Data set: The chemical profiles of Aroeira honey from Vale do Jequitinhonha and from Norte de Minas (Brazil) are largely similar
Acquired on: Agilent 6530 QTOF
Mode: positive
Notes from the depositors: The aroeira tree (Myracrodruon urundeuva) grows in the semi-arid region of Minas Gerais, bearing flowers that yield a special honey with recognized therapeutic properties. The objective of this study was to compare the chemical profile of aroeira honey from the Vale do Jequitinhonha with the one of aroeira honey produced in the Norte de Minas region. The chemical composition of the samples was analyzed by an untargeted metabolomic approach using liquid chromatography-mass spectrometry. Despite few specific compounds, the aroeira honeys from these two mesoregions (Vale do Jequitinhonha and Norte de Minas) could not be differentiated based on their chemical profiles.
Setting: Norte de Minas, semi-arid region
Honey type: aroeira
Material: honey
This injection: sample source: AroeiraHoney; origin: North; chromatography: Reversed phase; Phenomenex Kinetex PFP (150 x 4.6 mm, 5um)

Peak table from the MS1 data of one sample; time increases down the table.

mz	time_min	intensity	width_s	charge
411.163	9.28	1.5e3	5	-
336.110	9.28	1.4e3	4	-
139.075	9.28	1.3e3	9	-
127.040	9.28	1.1e3	10	-
169.077	9.29	2.9e3	5	-
289.163	9.29	2.3e3	5	1
261.129	9.29	2.1e3	25	-
133.928	9.29	2.0e3	18	-
334.108	9.30	2.5e3	21	-
201.122	9.30	1.3e3	5	-
245.079	9.30	1.1e3	4	-
193.141	9.30	9.9e2	5	-
122.055	9.30	9.8e2	11	-
392.291	9.30	9.4e2	7	-
363.110	9.30	9.1e2	8	-
125.059	9.30	9.0e2	5	-
112.956	9.31	2.0e3	6	-
122.129	9.31	9.0e2	9	-
273.185	9.31	1.4e3	6	-
265.023	9.31	1.4e3	3	-
151.114	9.31	1.1e3	4	-
216.128	9.31	9.8e2	6	-
144.103	9.32	1.2e3	18	-
337.089	9.32	9.5e2	5	-
441.803	9.33	1.3e3	27	-
141.037	9.33	1.2e3	11	-
126.969	9.33	1.1e3	5	-
134.096	9.33	9.3e2	5	-
341.266	9.34	1.2e3	18	-
267.065	9.35	1.3e3	15	-
334.112	9.36	2.3e3	5	-
347.123	9.36	1.8e3	11	-
217.101	9.36	1.8e3	8	-
415.274	9.36	9.4e2	7	-
286.203	9.36	2.7e3	4	-
333.149	9.36	1.8e3	5	-
365.102	9.36	1.5e3	6	-
244.047	9.36	1.2e3	5	-
249.024	9.37	2.3e3	4	-
351.136	9.37	1.9e3	3	-
379.100	9.37	1.7e3	5	-
313.120	9.37	1.3e3	5	-
179.069	9.37	1.3e3	8	-
243.944	9.37	9.3e2	6	-
153.028	9.38	1.5e3	5	-
207.031	9.38	1.4e3	10	-
147.983	9.38	1.2e3	5	-
450.236	9.38	1.2e3	3	-
395.073	9.38	1.1e3	4	-
175.006	9.38	9.6e2	4	-
276.955	9.38	9.4e2	3	-
163.979	9.38	9.0e2	4	-
194.975	9.39	3.3e3	4	-
191.002	9.39	3.0e3	4	-
359.131	9.39	2.3e3	5	-
371.169	9.39	2.1e3	5	1
463.172	9.39	2.1e3	5	-
399.046	9.39	1.8e3	4	-
316.976	9.39	1.7e3	6	-
204.011	9.39	1.4e3	5	-
172.061	9.39	1.4e3	3	-
111.045	9.39	1.4e3	17	-
177.994	9.39	1.0e3	4	-
385.054	9.39	9.7e2	4	-
265.004	9.40	2.8e3	6	-
273.123	9.40	2.8e3	4	-
120.952	9.40	9.6e2	5	-
392.287	9.41	1.2e3	14	-
300.996	9.41	1.1e3	4	-
311.141	9.41	9.8e2	27	-
371.228	9.41	3.0e3	5	-
399.128	9.41	1.7e3	20	-
315.159	9.41	1.5e3	7	-
139.076	9.41	1.4e3	9	-
388.254	9.41	1.3e3	4	-
313.179	9.41	1.2e3	4	-
429.240	9.42	1.1e3	22	-
257.131	9.42	1.1e3	10	-
170.997	9.42	1.0e3	14	-
317.113	9.42	9.8e2	5	-
240.943	9.43	3.0e3	50	-
234.146	9.43	1.2e3	5	-
142.948	9.43	9.7e2	5	-
141.038	9.44	9.8e2	4	-
126.966	9.44	9.8e2	3	-
153.139	9.44	9.4e2	10	-
161.060	9.45	2.3e3	40	-
201.123	9.45	1.2e3	7	-
270.089	9.45	9.9e2	4	-
391.285	9.46	3.5e3	71	-
127.074	9.46	1.3e3	24	-
335.101	9.46	9.9e2	7	-
245.138	9.46	9.1e2	4	-
269.131	9.47	2.9e3	5	-
185.108	9.47	2.2e3	5	-
110.071	9.47	1.8e3	10	-
176.071	9.47	1.3e3	6	-
179.072	9.47	1.0e3	7	-
243.941	9.47	9.0e2	19	-
274.099	9.47	2.1e3	6	-
150.114	9.47	1.8e3	29	-
307.147	9.47	9.8e2	19	-
270.131	9.47	9.7e2	4	-
124.036	9.47	9.3e2	5	-
407.188	9.48	2.6e3	5	-
100.932	9.48	1.4e3	21	-
233.138	9.48	1.2e3	21	-
245.136	9.48	1.1e3	6	-
267.120	9.49	1.6e3	6	-
331.126	9.49	1.3e3	7	-
158.060	9.49	1.1e3	6	-
275.147	9.49	9.4e2	3	-
105.035	9.50	1.2e3	6	-
148.041	9.50	1.0e3	6	-
124.991	9.50	1.0e3	4	-
311.137	9.50	9.0e2	5	-
244.941	9.51	1.7e3	5	-
188.070	9.52	2.0e3	6	-
122.133	9.52	9.5e2	9	-
255.270	9.52	1.1e3	3	-
241.944	9.53	2.8e3	286	-
128.072	9.53	1.7e3	5	-
245.078	9.53	1.3e3	3	-
121.099	9.53	1.3e3	9	-
317.115	9.53	1.1e3	6	-
446.798	9.53	1.0e3	29	-
257.134	9.53	9.7e2	8	-
243.942	9.53	9.6e2	5	-
347.130	9.54	3.0e3	5	-
120.047	9.54	2.8e3	3	-
337.091	9.54	2.1e3	7	-
329.173	9.54	2.0e3	20	-
186.150	9.54	1.5e3	11	-
217.106	9.54	1.5e3	8	-
363.115	9.54	1.2e3	9	-
216.128	9.54	9.9e2	9	-
315.155	9.55	1.8e3	28	-
114.091	9.55	1.6e3	24	-
179.069	9.55	1.1e3	10	-
114.951	9.55	1.1e3	5	-
162.114	9.55	9.4e2	5	-
473.191	9.56	2.3e3	8	1
153.138	9.56	1.1e3	5	-
313.178	9.56	1.1e3	12	-
141.002	9.56	9.5e2	16	-
136.051	9.56	9.2e2	4	-
152.071	9.57	2.9e3	4	-
261.129	9.57	2.2e3	32	-
279.159	9.57	1.9e3	17	-
421.173	9.57	1.2e3	5	-
132.080	9.57	9.3e2	13	-
442.800	9.57	9.1e2	7	-
116.050	9.58	2.3e3	5	-
331.128	9.58	1.4e3	12	-
135.082	9.58	1.1e3	5	-
120.907	9.58	9.5e2	3	-
172.039	9.58	1.9e3	5	-
162.056	9.58	1.6e3	5	-
313.119	9.58	1.4e3	5	-
141.959	9.58	1.3e3	56	-
140.954	9.58	1.3e3	3	-
136.077	9.58	9.6e2	6	-
265.136	9.59	1.1e3	3	-
102.943	9.59	1.0e3	3	-
126.966	9.59	9.5e2	7	-
123.081	9.60	1.8e3	13	-
394.143	9.60	1.5e3	4	-
272.096	9.60	1.4e3	4	-
118.065	9.60	1.0e3	5	-
193.929	9.60	9.7e2	8	-
260.092	9.61	1.9e3	5	-
244.944	9.61	1.8e3	9	-
195.089	9.61	1.6e3	5	-
149.059	9.61	1.6e3	12	-
159.089	9.61	1.4e3	4	-
441.799	9.61	1.3e3	21	-
209.082	9.61	1.0e3	8	-
319.171	9.62	1.9e3	4	-
173.107	9.62	1.7e3	5	-
361.132	9.62	1.1e3	9	-
142.948	9.62	1.1e3	10	-
230.015	9.62	9.6e2	3	-
319.174	9.63	2.0e3	5	-
345.152	9.63	1.2e3	4	-
311.139	9.63	1.1e3	7	-
151.075	9.63	1.1e3	7	-
349.099	9.63	1.9e3	32	-
382.152	9.63	1.5e3	4	-
145.178	9.64	3.3e3	11	-
284.112	9.64	2.4e3	23	-
265.022	9.64	1.4e3	17	-
367.071	9.64	1.3e3	24	-
305.156	9.64	1.2e3	6	-
409.178	9.64	1.1e3	9	-
122.128	9.64	9.8e2	6	-
214.181	9.64	9.4e2	5	-
223.064	9.65	1.4e3	6	-
158.097	9.66	2.0e3	7	-
167.034	9.66	1.4e3	46	-
276.181	9.66	1.1e3	3	-
259.115	9.66	9.5e2	5	-
170.995	9.66	9.3e2	5	-
334.223	9.67	2.9e3	5	1
267.113	9.67	2.7e3	5	-
166.087	9.67	1.2e3	3	-
122.068	9.67	1.2e3	4	-
443.802	9.67	9.8e2	14	-
126.949	9.68	1.1e3	19	-
127.072	9.68	1.1e3	6	-
171.091	9.68	3.5e3	5	-
195.065	9.68	1.6e3	7	-
109.074	9.68	1.4e3	4	-
139.074	9.68	1.2e3	4	-
201.123	9.68	1.1e3	14	-
333.153	9.69	2.5e3	23	-
365.106	9.69	1.1e3	7	-
268.114	9.69	9.0e2	3	-
273.184	9.70	1.5e3	14	-
429.242	9.70	1.0e3	7	-
126.968	9.71	1.0e3	18	-
257.069	9.71	9.6e2	8	-
233.133	9.71	9.4e2	4	-
129.102	9.72	1.8e3	8	-
123.047	9.72	1.3e3	4	-
335.099	9.72	1.1e3	13	-
138.964	9.72	9.1e2	18	-
250.085	9.73	1.0e3	9	-
129.055	9.73	1.0e3	4	-
217.105	9.74	1.6e3	9	-
186.149	9.74	1.1e3	17	-
315.150	9.74	9.6e2	4	-
384.189	9.74	1.0e3	8	-
362.241	9.74	9.3e2	6	-
209.115	9.75	2.1e3	8	-
382.147	9.75	1.6e3	23	-
169.121	9.75	1.5e3	4	-
345.152	9.75	1.5e3	4	-
273.185	9.75	1.2e3	7	-
211.131	9.75	1.2e3	6	-
446.794	9.75	1.1e3	9	-
151.113	9.75	1.1e3	8	-
122.135	9.75	9.9e2	8	-
253.105	9.76	2.0e3	5	1
533.218	9.76	1.0e3	3	-
153.138	9.77	1.0e3	11	-
127.039	9.77	9.7e2	7	-
394.298	9.78	9.7e2	14	-
331.128	9.79	2.2e3	12	-
171.056	9.79	1.4e3	4	-
141.004	9.79	1.1e3	6	-
271.205	9.79	9.5e2	4	-
311.114	9.79	2.0e3	7	-
127.037	9.79	1.2e3	3	-
127.074	9.79	9.5e2	9	-
415.259	9.80	2.2e3	5	-
432.281	9.80	2.0e3	4	-
160.076	9.80	1.8e3	5	-
141.000	9.80	1.1e3	17	-
195.092	9.81	3.5e3	4	-
367.077	9.81	3.2e3	9	-
309.163	9.81	1.5e3	5	-
293.103	9.81	1.4e3	5	-
388.129	9.81	1.3e3	6	-
229.097	9.82	2.2e3	4	-
116.976	9.82	1.9e3	28	-
213.103	9.82	1.6e3	4	-
225.105	9.82	1.5e3	3	-
349.185	9.82	1.1e3	9	-
324.134	9.83	2.1e3	4	-
111.080	9.83	1.0e3	4	-
137.096	9.84	2.5e3	4	-
329.171	9.84	2.1e3	14	-
128.071	9.84	1.0e3	4	-
347.124	9.85	1.8e3	3	-
109.072	9.85	1.4e3	7	-
179.105	9.85	1.4e3	4	-
500.148	9.85	1.0e3	4	-
197.116	9.85	1.0e3	2	-
429.240	9.85	9.6e2	14	-
111.084	9.85	9.5e2	8	-
223.134	9.85	9.2e2	3	-
273.123	9.85	2.7e3	4	-
153.090	9.85	1.7e3	5	-
315.156	9.85	1.2e3	7	-
441.299	9.85	9.9e2	13	-
234.147	9.86	1.4e3	6	-
153.093	9.86	1.3e3	5	-
451.215	9.87	2.0e3	5	-
349.182	9.87	1.2e3	5	-
227.119	9.88	2.0e3	4	-
361.116	9.88	1.2e3	5	-
215.128	9.88	1.0e3	6	-
166.959	9.88	9.7e2	26	-
513.159	9.89	2.1e3	5	1
305.157	9.89	1.1e3	7	-
109.075	9.90	1.2e3	5	-
262.110	9.90	1.1e3	6	-
137.965	9.90	1.1e3	11	-
132.081	9.90	1.1e3	8	-
163.117	9.90	1.0e3	12	-
355.199	9.90	9.5e2	4	-
191.107	9.91	2.2e3	4	-
307.116	9.91	1.9e3	4	-
261.127	9.91	1.3e3	4	-
183.101	9.91	1.3e3	9	-
172.040	9.91	1.1e3	4	-
533.224	9.91	9.9e2	5	-
227.127	9.91	9.1e2	4	-
152.982	9.91	9.1e2	35	-
149.096	9.92	3.0e3	7	-
131.086	9.92	2.6e3	5	-
335.099	9.92	1.8e3	7	-
111.091	9.92	1.1e3	5	-
145.101	9.92	9.9e2	5	-
393.298	9.93	3.0e3	98	-
297.241	9.93	2.3e3	21	-
347.124	9.93	1.9e3	2	-
119.086	9.93	1.5e3	4	-
167.105	9.93	1.2e3	6	-
135.081	9.93	1.0e3	18	-
133.102	9.93	9.5e2	7	-
153.056	9.93	9.3e2	5	-
337.089	9.94	3.1e3	6	1
304.176	9.94	2.9e3	5	-
121.029	9.94	2.6e3	11	-
121.101	9.94	1.9e3	3	-
353.303	9.94	1.9e3	31	-
142.123	9.94	1.8e3	8	-
132.101	9.94	1.3e3	15	-
126.949	9.94	1.2e3	7	-
337.092	9.95	2.8e3	6	1
315.157	9.95	1.7e3	3	-
150.113	9.95	1.4e3	17	-
441.803	9.95	1.3e3	24	-
251.092	9.95	1.2e3	6	-
273.221	9.95	9.6e2	3	-
360.107	9.95	2.1e3	4	-
267.114	9.96	2.0e3	4	-
127.072	9.96	1.2e3	10	-
352.213	9.96	1.2e3	3	-
348.106	9.96	1.1e3	8	-
116.071	9.96	1.0e3	8	-
129.056	9.96	9.4e2	10	-
160.075	9.96	9.4e2	7	-
125.096	9.97	1.2e3	14	-
305.159	9.98	1.5e3	22	-
223.064	9.98	1.1e3	24	-
134.893	9.98	1.1e3	10	-
186.148	9.98	1.0e3	12	-
307.145	9.99	3.5e3	6	-
159.068	9.99	2.3e3	4	-
315.154	9.99	1.6e3	2	-
391.158	9.99	1.4e3	3	-
215.124	9.99	1.3e3	9	-
392.289	9.99	1.2e3	18	-
193.931	9.99	1.0e3	18	-
308.147	10.00	1.3e3	4	-
259.153	10.00	1.3e3	8	-
330.134	10.00	1.2e3	5	-
309.124	10.01	2.2e3	8	-
384.156	10.01	1.3e3	4	-
158.097	10.01	1.3e3	16	-
347.119	10.01	2.0e3	5	-
341.267	10.01	1.2e3	22	-
160.112	10.01	9.9e2	20	-
310.129	10.01	9.1e2	4	-
289.162	10.02	1.5e3	13	-
429.242	10.02	1.1e3	22	1
207.032	10.03	1.4e3	13	-
130.065	10.04	3.6e3	19	-
373.038	10.04	1.6e3	7	-
122.131	10.05	1.0e3	4	-
264.088	10.05	9.2e2	15	-
315.156	10.06	1.7e3	7	-
155.034	10.06	1.3e3	4	-
164.931	10.06	1.2e3	6	-
233.137	10.06	1.1e3	15	-
120.907	10.06	1.0e3	29	-
329.114	10.06	9.2e2	12	-
179.071	10.06	2.5e3	6	-
267.064	10.06	2.2e3	19	-
167.035	10.06	2.0e3	8	-
122.068	10.06	1.7e3	2	-
261.128	10.06	1.6e3	4	-
293.101	10.06	9.1e2	3	-
255.110	10.07	2.1e3	5	-
116.932	10.07	1.3e3	11	-
211.094	10.07	9.6e2	5	-
341.263	10.08	9.9e2	13	-
163.121	10.08	9.9e2	9	-
341.215	10.08	9.4e2	4	-
104.050	10.08	9.3e2	13	-
209.116	10.09	2.9e3	5	-
132.045	10.09	2.5e3	5	-
367.127	10.09	2.2e3	4	-
150.092	10.09	2.1e3	7	-
148.076	10.09	1.7e3	6	-
343.132	10.09	1.3e3	6	-
151.111	10.09	1.2e3	7	-
160.079	10.09	1.1e3	3	-
